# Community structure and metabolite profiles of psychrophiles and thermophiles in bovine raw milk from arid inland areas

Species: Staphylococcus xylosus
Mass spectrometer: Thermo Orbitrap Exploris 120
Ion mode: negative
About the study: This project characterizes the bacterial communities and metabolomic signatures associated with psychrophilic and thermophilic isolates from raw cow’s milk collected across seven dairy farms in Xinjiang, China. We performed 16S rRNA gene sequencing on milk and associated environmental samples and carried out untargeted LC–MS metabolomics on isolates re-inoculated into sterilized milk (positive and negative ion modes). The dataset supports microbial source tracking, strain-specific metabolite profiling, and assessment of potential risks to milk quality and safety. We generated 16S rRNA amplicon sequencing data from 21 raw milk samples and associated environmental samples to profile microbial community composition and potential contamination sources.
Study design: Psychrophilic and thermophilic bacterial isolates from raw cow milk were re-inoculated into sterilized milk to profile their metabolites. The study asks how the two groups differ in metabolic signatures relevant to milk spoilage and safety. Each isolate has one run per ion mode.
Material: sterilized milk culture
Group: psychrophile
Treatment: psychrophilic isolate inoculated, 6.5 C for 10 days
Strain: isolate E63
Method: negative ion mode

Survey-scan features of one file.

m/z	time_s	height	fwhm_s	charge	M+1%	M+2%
356.3259	298	2.6e4	24	-	-	-
394.8684	298	2.5e4	40	-	-	-
570.0984	298	2.2e4	2	-	-	-
314.9396	298	9.3e4	2	1	18	101
563.0637	298	4.2e4	2	1	28	-
318.9336	298	3.4e4	2	-	-	-
224.0722	298	1.3e4	3	-	-	-
334.7983	298	1.3e4	18	-	-	-
623.2414	298	6.3e4	2	1	38	-
741.1777	298	4.0e4	2	1	35	-
659.2187	298	2.3e4	2	1	48	-
686.2380	298	1.5e4	2	-	-	-
173.0557	298	1.3e4	3	-	-	-
251.1658	299	3.3e4	3	-	-	-
565.0786	299	2.5e4	2	-	-	-
469.0577	299	1.6e4	1	-	-	-
805.5820	299	1.4e4	3	-	-	-
297.1148	300	2.1e4	3	-	-	-
360.1095	300	1.6e4	2	-	-	-
238.0837	300	1.5e4	4	-	-	-
355.1955	300	1.3e4	7	-	-	-
116.9236	300	1.9e4	8	-	-	-
415.0471	300	1.3e5	3	1	25	-
297.1632	300	3.6e4	2	-	-	-
569.3381	300	1.3e4	3	-	-	-
297.2078	300	2.0e4	3	-	-	-
271.1204	300	1.5e4	7	-	-	-
267.1609	300	1.4e4	4	-	-	-
390.9169	301	1.6e4	2	-	-	-
471.0402	301	4.5e4	2	-	-	-
779.1482	301	4.2e4	2	1	35	-
388.9201	301	2.7e4	2	-	-	-
483.2071	301	1.8e4	2	-	-	-
152.0357	301	1.3e5	4	-	-	-
123.9024	301	8.5e4	3	-	-	-
386.9231	301	1.9e4	2	-	-	-
288.0674	301	1.6e4	3	-	-	-
350.8975	302	1.4e5	2	1	18	51
348.9006	302	1.1e5	2	1	15	-
354.8917	302	1.7e4	2	-	-	-
353.1800	302	1.7e4	3	-	-	-
533.0522	302	1.6e4	3	-	-	-
182.0212	302	1.6e4	2	-	-	-
494.9709	302	2.4e4	2	-	-	-
194.9177	302	2.5e4	15	-	-	-
563.0636	303	9.8e4	2	1	35	-
355.3223	303	9.4e4	63	-	-	-
385.0361	303	2.0e4	3	-	-	-
111.0091	303	1.5e4	31	-	-	-
194.9162	303	3.0e4	13	-	-	-
180.9897	303	1.4e4	17	-	-	-
208.0773	303	7.5e4	4	-	-	-
161.0362	303	3.2e4	3	-	-	-
324.0231	303	1.6e4	7	-	-	-
211.0405	304	1.9e4	2	-	-	-
322.0277	304	1.8e4	1	-	-	-
539.1212	304	1.7e4	3	-	-	-
118.9272	304	7.9e4	14	-	-	-
257.0352	304	7.8e4	2	-	-	-
382.1335	304	6.1e4	2	1	22	-
291.1610	304	2.9e4	5	-	-	-
318.1850	304	1.4e4	1	-	-	-
193.0511	304	1.3e4	8	-	-	-
579.0951	304	3.6e4	2	1	42	-
657.1525	304	3.4e4	4	-	-	-
363.0521	304	2.3e4	2	-	-	-
243.1971	304	2.0e4	5	-	-	-
315.2549	304	1.3e4	10	-	-	-
337.0163	304	1.3e4	24	-	-	-
277.1452	305	1.8e5	3	1	18	-
249.1502	305	1.4e5	2	1	16	-
263.1660	305	1.2e5	2	1	19	-
591.1162	305	3.4e4	2	-	-	-
242.0464	305	2.8e4	2	-	-	-
607.0288	305	1.4e4	2	-	-	-
609.1349	305	4.9e4	2	1	23	-
319.1921	305	1.4e4	4	-	-	-
877.3737	305	5.9e4	2	1	41	-
709.0572	305	2.2e4	2	-	-	-
431.3388	306	1.0e5	2	1	22	-
112.9554	306	3.0e4	62	-	-	-
406.0034	306	2.6e4	3	-	-	-
399.0519	306	7.1e4	2	-	-	-
288.0674	306	6.3e4	2	1	24	-
443.0419	306	2.4e4	3	-	-	-
263.1329	307	6.8e4	2	-	-	-
192.0226	307	3.1e4	2	-	-	-
158.0377	307	2.2e4	3	-	-	-
843.1609	307	3.4e4	2	-	-	-
336.8992	307	1.4e4	4	-	-	-
183.9892	307	1.3e4	23	-	-	-
571.1154	307	6.0e4	2	-	-	-
671.0414	307	3.6e4	3	-	-	-
400.0552	307	2.2e4	2	-	-	-
634.1112	307	2.1e4	2	-	-	-
478.9594	307	1.4e4	4	-	-	-
624.4076	308	1.4e4	4	-	-	-
123.9024	308	1.1e5	16	-	-	-
358.2242	308	3.6e4	4	1	30	-
154.9660	308	1.5e4	9	-	-	-
